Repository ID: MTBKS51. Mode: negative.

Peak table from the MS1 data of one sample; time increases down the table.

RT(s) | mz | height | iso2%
57 | 283.052 | 5.6e1 | -
57 | 576.997 | 4.3e1 | -
57 | 458.029 | 3.6e1 | -
57 | 744.102 | 2.8e1 | -
57 | 306.075 | 6.8e1 | -
57 | 452.134 | 5.5e1 | -
57 | 145.059 | 4.5e1 | -
57 | 477.033 | 4.4e1 | -
57 | 344.002 | 3.2e1 | -
57 | 207.044 | 2.7e1 | -
58 | 135.920 | 5.7e1 | -
58 | 491.995 | 5.3e1 | -
58 | 477.029 | 4.1e1 | -
58 | 938.050 | 2.3e1 | -
59 | 165.905 | 4.1e1 | -
59 | 107.992 | 2.5e1 | -
59 | 103.919 | 1.9e1 | -
60 | 135.022 | 1.3e1 | -
60 | 784.931 | 1.7e1 | -
61 | 716.929 | 1.7e1 | -
61 | 457.006 | 1.2e1 | -
61 | 209.063 | 5.5e1 | -
61 | 575.013 | 4.5e1 | -
61 | 197.805 | 2.3e1 | -
61 | 162.838 | 2.3e1 | -
61 | 195.813 | 2.2e1 | -
61 | 306.891 | 1.4e1 | -
61 | 119.036 | 1.0e1 | -
62 | 323.030 | 4.5e1 | -
62 | 299.028 | 3.3e1 | -
62 | 167.885 | 8.3e0 | -
62 | 149.049 | 8.1e0 | -
62 | 175.028 | 3.0e1 | -
62 | 663.970 | 1.6e1 | -
62 | 628.954 | 1.3e1 | -
63 | 286.812 | 1.9e1 | -
63 | 127.048 | 1.2e1 | -
63 | 658.979 | 7.9e0 | -
63 | 142.998 | 2.6e1 | -
64 | 132.874 | 7.2e0 | -
64 | 535.032 | 4.3e1 | -
65 | 152.894 | 1.6e1 | -
65 | 376.035 | 2.3e1 | -
65 | 540.036 | 1.6e1 | -
65 | 248.843 | 1.5e1 | -
66 | 566.042 | 6.7e1 | -
66 | 643.181 | 3.6e1 | -
66 | 175.025 | 2.5e1 | -
66 | 322.858 | 2.3e1 | -
66 | 145.060 | 2.2e1 | -
66 | 376.029 | 1.9e1 | -
66 | 411.956 | 1.7e1 | -
67 | 602.993 | 4.8e1 | -
67 | 306.887 | 1.0e1 | -
67 | 314.991 | 1.8e1 | -
68 | 134.020 | 1.1e1 | -
68 | 145.014 | 1.0e1 | -
68 | 127.051 | 9.8e0 | -
69 | 134.015 | 1.7e1 | -
70 | 566.169 | 1.8e1 | -
70 | 539.135 | 1.7e1 | -
70 | 167.017 | 8.1e0 | -
70 | 129.019 | 7.1e0 | -
71 | 152.900 | 1.7e1 | -
71 | 436.041 | 2.8e1 | -
71 | 606.068 | 2.3e1 | -
71 | 781.227 | 1.4e1 | -
72 | 345.026 | 1.1e1 | -
72 | 175.024 | 3.1e1 | -
72 | 116.926 | 2.2e1 | -
72 | 128.039 | 1.9e1 | -
72 | 103.921 | 9.2e0 | -
72 | 186.859 | 8.1e0 | -
74 | 128.032 | 2.1e1 | -
74 | 272.086 | 4.6e1 | -
74 | 179.050 | 2.2e1 | -
75 | 183.017 | 1.0e1 | -
75 | 281.088 | 9.1e0 | -
75 | 644.182 | 2.5e1 | -
75 | 152.896 | 1.7e1 | -
75 | 743.067 | 8.1e0 | -
76 | 143.047 | 2.7e1 | -
76 | 602.998 | 1.8e1 | -
76 | 146.043 | 8.8e0 | -
76 | 273.092 | 7.2e0 | -
77 | 315.002 | 1.4e1 | -
77 | 183.012 | 1.3e1 | -
78 | 341.109 | 3.1e1 | -
78 | 781.229 | 4.2e1 | -
78 | 127.049 | 1.4e1 | -
78 | 112.988 | 8.1e0 | -
79 | 346.048 | 4.6e1 | -
79 | 503.161 | 3.3e1 | -
79 | 163.060 | 3.2e1 | -
79 | 357.086 | 3.0e1 | -
79 | 116.927 | 2.4e1 | -
79 | 605.199 | 2.3e1 | -
79 | 119.034 | 1.8e1 | -
79 | 743.026 | 2.1e1 | -
79 | 288.057 | 1.6e1 | -
